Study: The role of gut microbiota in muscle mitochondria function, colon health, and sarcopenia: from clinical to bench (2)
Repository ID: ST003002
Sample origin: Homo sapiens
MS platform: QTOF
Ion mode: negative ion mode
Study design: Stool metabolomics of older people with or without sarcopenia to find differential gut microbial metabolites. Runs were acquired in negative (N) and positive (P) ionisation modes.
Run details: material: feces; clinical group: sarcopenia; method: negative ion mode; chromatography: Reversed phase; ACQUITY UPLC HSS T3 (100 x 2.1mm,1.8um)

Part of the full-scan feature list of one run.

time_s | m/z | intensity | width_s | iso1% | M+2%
41 | 96.960 | 2.1e4 | 4 | - | -
41 | 61.989 | 1.9e3 | 3 | - | -
42 | 980.013 | 2.0e3 | 10 | 21 | -
42 | 141.017 | 1.2e4 | 3 | 5 | -
42 | 159.966 | 2.9e3 | 3 | - | -
43 | 156.991 | 5.3e4 | 3 | 3 | 4
43 | 352.944 | 6.4e3 | 2 | 8 | 21
43 | 450.921 | 6.0e3 | 2 | 10 | 22
43 | 145.098 | 4.5e3 | 4 | - | -
43 | 548.898 | 2.6e3 | 2 | - | -
43 | 243.075 | 2.1e3 | 4 | - | -
43 | 434.947 | 1.8e3 | 3 | - | -
43 | 336.971 | 1.7e3 | 3 | - | -
43 | 646.874 | 1.4e3 | 2 | - | -
43 | 494.956 | 5.6e3 | 3 | 21 | 36
43 | 254.968 | 2.3e3 | 3 | - | -
43 | 330.869 | 1.3e3 | 2 | - | -
44 | 396.979 | 5.5e3 | 4 | 20 | 25
44 | 79.958 | 1.4e3 | 4 | - | -
44 | 201.026 | 5.6e4 | 3 | 12 | 8
44 | 299.002 | 7.8e3 | 3 | 18 | 16
45 | 217.003 | 4.5e3 | 6 | 6 | -
45 | 132.031 | 4.1e3 | 3 | - | -
45 | 176.981 | 3.0e3 | 2 | - | -
45 | 230.052 | 2.4e3 | 2 | 27 | -
45 | 193.035 | 1.5e3 | 3 | - | -
45 | 178.978 | 1.3e3 | 2 | - | -
45 | 146.046 | 3.2e4 | 2 | 4 | -
45 | 377.085 | 1.3e4 | 2 | - | -
45 | 215.033 | 6.1e3 | 2 | - | -
45 | 379.083 | 3.2e3 | 2 | - | -
45 | 539.137 | 2.8e3 | 2 | - | -
45 | 128.036 | 2.7e3 | 2 | - | -
45 | 227.023 | 2.6e3 | 2 | - | -
45 | 132.947 | 2.3e3 | 3 | - | -
45 | 185.022 | 2.2e3 | 2 | - | -
45 | 104.036 | 2.2e3 | 4 | - | -
45 | 108.903 | 1.8e3 | 2 | - | -
45 | 257.934 | 1.6e3 | 2 | - | -
45 | 228.036 | 1.6e3 | 3 | - | -
45 | 217.030 | 1.6e3 | 1 | - | -
45 | 110.900 | 1.5e3 | 2 | - | -
46 | 120.064 | 8.0e3 | 5 | 5 | -
46 | 88.041 | 7.1e3 | 5 | - | -
46 | 184.002 | 6.1e3 | 3 | - | -
46 | 341.109 | 3.8e3 | 5 | - | -
46 | 113.025 | 3.4e3 | 6 | - | -
46 | 221.067 | 2.6e3 | 7 | - | -
46 | 281.978 | 2.4e3 | 4 | - | -
46 | 186.018 | 1.3e3 | 4 | - | -
47 | 161.045 | 7.9e3 | 5 | 6 | -
47 | 499.106 | 2.3e3 | 3 | 19 | -
47 | 450.921 | 2.0e3 | 2 | - | -
47 | 503.161 | 1.3e3 | 7 | - | -
47 | 156.991 | 3.4e4 | 2 | 3 | 6
47 | 59.015 | 1.8e4 | 4 | - | -
47 | 452.013 | 3.1e3 | 2 | 16 | -
47 | 352.945 | 2.4e3 | 2 | - | -
47 | 354.036 | 2.2e3 | 2 | - | -
47 | 549.989 | 2.0e3 | 2 | - | -
47 | 439.085 | 1.6e3 | 3 | - | -
47 | 254.968 | 1.5e3 | 2 | - | -
48 | 256.059 | 2.2e4 | 2 | 7 | 5
48 | 240.081 | 2.5e3 | 2 | - | -
48 | 214.049 | 1.6e3 | 2 | - | -
48 | 355.127 | 4.2e3 | 2 | 13 | -
48 | 143.036 | 1.3e3 | 7 | - | -
49 | 158.083 | 1.8e5 | 3 | 5 | -
49 | 338.145 | 1.8e4 | 2 | 15 | -
49 | 89.025 | 6.5e3 | 5 | - | -
49 | 179.056 | 6.2e3 | 5 | 8 | -
49 | 114.056 | 5.1e3 | 3 | - | -
49 | 119.035 | 3.8e3 | 4 | - | -
49 | 146.083 | 3.5e3 | 2 | - | -
49 | 131.083 | 2.6e3 | 6 | - | -
49 | 71.015 | 2.5e3 | 5 | - | -
49 | 118.051 | 2.3e3 | 5 | - | -
49 | 308.134 | 1.8e3 | 2 | - | -
49 | 139.051 | 1.7e3 | 3 | - | -
49 | 100.041 | 1.6e3 | 3 | - | -
49 | 146.046 | 2.6e4 | 2 | - | -
49 | 379.172 | 8.4e3 | 1 | - | -
49 | 500.198 | 7.7e3 | 2 | 18 | -
49 | 102.056 | 7.4e3 | 2 | - | -
49 | 101.025 | 5.0e3 | 6 | - | -
49 | 87.009 | 2.8e3 | 4 | - | -
49 | 202.072 | 2.5e3 | 4 | - | -
49 | 187.109 | 2.4e3 | 3 | - | -
49 | 173.094 | 1.4e3 | 2 | - | -
50 | 172.062 | 1.3e4 | 2 | - | -
50 | 488.161 | 4.0e3 | 2 | - | -
50 | 172.008 | 3.1e3 | 3 | - | -
50 | 132.031 | 2.7e3 | 2 | - | -
50 | 145.014 | 2.4e3 | 3 | - | -
50 | 117.020 | 2.3e3 | 3 | - | -
50 | 200.057 | 1.7e3 | 3 | - | -
50 | 194.997 | 1.6e3 | 3 | - | -
50 | 323.098 | 1.6e3 | 4 | - | -
50 | 213.007 | 1.4e3 | 4 | - | -
50 | 116.072 | 1.5e4 | 4 | 4 | -
50 | 377.085 | 5.0e3 | 4 | 12 | 33
50 | 174.041 | 3.4e3 | 2 | - | -
50 | 260.078 | 1.8e3 | 3 | - | -
50 | 85.030 | 1.6e3 | 8 | - | -
50 | 290.088 | 1.6e3 | 4 | - | -
50 | 93.046 | 1.4e3 | 3 | - | -
50 | 245.114 | 1.3e3 | 2 | - | -
50 | 193.035 | 1.3e3 | 3 | - | -
51 | 251.077 | 7.2e3 | 3 | - | -
51 | 133.015 | 3.7e3 | 3 | - | -
51 | 230.067 | 2.0e3 | 3 | - | -
51 | 115.004 | 2.0e3 | 3 | - | -
51 | 191.056 | 1.9e3 | 3 | - | -
51 | 255.018 | 1.9e3 | 2 | - | -
51 | 185.022 | 1.9e3 | 3 | - | -
51 | 232.083 | 1.8e3 | 3 | - | -
51 | 177.040 | 1.6e3 | 3 | - | -
51 | 233.066 | 1.4e3 | 3 | - | -
51 | 287.078 | 1.3e3 | 4 | - | -
51 | 137.036 | 1.3e3 | 2 | - | -
51 | 193.072 | 1.3e3 | 3 | - | -
51 | 252.074 | 2.1e4 | 2 | - | -
51 | 128.036 | 9.9e3 | 4 | 5 | -
51 | 188.003 | 6.8e3 | 2 | 10 | -
51 | 184.072 | 5.6e3 | 2 | - | -
51 | 167.021 | 4.1e3 | 2 | - | -
51 | 140.083 | 3.3e3 | 2 | - | -
51 | 342.086 | 3.3e3 | 2 | - | -
51 | 227.023 | 2.3e3 | 3 | - | -
51 | 80.966 | 2.2e3 | 4 | - | -
51 | 189.041 | 2.0e3 | 3 | - | -
51 | 216.088 | 1.7e3 | 3 | - | -
51 | 183.016 | 1.5e3 | 2 | - | -
51 | 134.047 | 1.5e3 | 3 | - | -
51 | 260.114 | 1.5e3 | 2 | - | -
51 | 217.036 | 1.4e3 | 4 | - | -
51 | 217.072 | 1.4e3 | 3 | - | -
51 | 253.058 | 1.4e3 | 2 | - | -
51 | 219.051 | 1.3e3 | 3 | - | -
51 | 243.061 | 1.3e3 | 3 | - | -
52 | 147.030 | 3.4e3 | 2 | - | -
52 | 292.103 | 1.4e3 | 3 | - | -
52 | 188.056 | 2.7e4 | 2 | 6 | -
52 | 144.067 | 2.8e3 | 2 | - | -
52 | 197.067 | 2.4e3 | 3 | - | -
53 | 404.104 | 2.2e3 | 4 | - | -
53 | 151.026 | 3.5e3 | 7 | - | -
53 | 111.020 | 2.0e3 | 5 | - | -
54 | 217.003 | 4.7e3 | 3 | - | -
54 | 201.025 | 3.5e3 | 2 | 20 | 14
55 | 146.966 | 1.7e3 | 10 | - | -
56 | 89.025 | 1.7e4 | 6 | 4 | -
57 | 78.960 | 2.0e3 | 19 | - | -
59 | 130.088 | 2.3e3 | 4 | - | -
60 | 249.978 | 1.6e3 | 13 | - | -
61 | 189.957 | 1.9e3 | 13 | - | -
61 | 184.062 | 1.5e3 | 8 | - | -
65 | 93.046 | 2.5e3 | 2 | - | -
65 | 219.847 | 2.0e3 | 3 | - | -
65 | 137.036 | 2.0e3 | 3 | - | -
65 | 162.839 | 6.1e3 | 2 | - | -
65 | 141.868 | 1.8e3 | 6 | - | -
65 | 125.874 | 1.6e3 | 3 | - | -
65 | 221.845 | 1.4e3 | 3 | - | -
66 | 197.808 | 9.0e3 | 2 | - | -
66 | 195.811 | 7.9e3 | 2 | - | -
66 | 160.842 | 7.3e3 | 2 | - | -
66 | 199.805 | 4.3e3 | 2 | - | -
66 | 164.837 | 1.6e3 | 2 | - | -
67 | 148.044 | 2.0e3 | 2 | - | -
67 | 96.960 | 7.3e4 | 5 | - | -
67 | 188.057 | 6.8e4 | 2 | 5 | 1
67 | 252.074 | 2.6e4 | 2 | 9 | -
67 | 167.021 | 1.1e4 | 2 | 5 | -
67 | 180.067 | 7.4e3 | 2 | 8 | -
67 | 183.016 | 6.2e3 | 2 | - | -
67 | 144.066 | 5.0e3 | 2 | - | -
67 | 128.036 | 4.3e3 | 2 | - | -
67 | 122.025 | 3.1e3 | 2 | - | -
67 | 134.047 | 3.0e3 | 2 | - | -
67 | 111.020 | 3.0e3 | 3 | - | -
67 | 78.035 | 2.5e3 | 2 | - | -
67 | 61.989 | 2.4e3 | 4 | - | -
67 | 135.031 | 2.3e3 | 2 | - | -
67 | 102.056 | 2.1e3 | 3 | - | -
67 | 197.068 | 2.0e3 | 3 | - | -
67 | 98.957 | 2.0e3 | 56 | - | -
67 | 100.077 | 1.8e3 | 2 | - | -
67 | 170.046 | 1.6e3 | 2 | - | -
67 | 245.114 | 1.4e3 | 5 | - | -
67 | 140.010 | 1.3e3 | 2 | - | -
68 | 151.026 | 4.8e4 | 3 | 4 | -
68 | 108.020 | 2.2e3 | 3 | - | -
68 | 279.038 | 1.3e3 | 3 | - | -
69 | 243.062 | 2.3e3 | 3 | - | -
69 | 306.057 | 1.8e3 | 2 | - | -
70 | 168.047 | 2.9e3 | 3 | 12 | -
71 | 87.045 | 1.3e3 | 3 | - | -
72 | 130.088 | 4.7e4 | 3 | 4 | -
72 | 175.025 | 8.4e3 | 4 | - | -
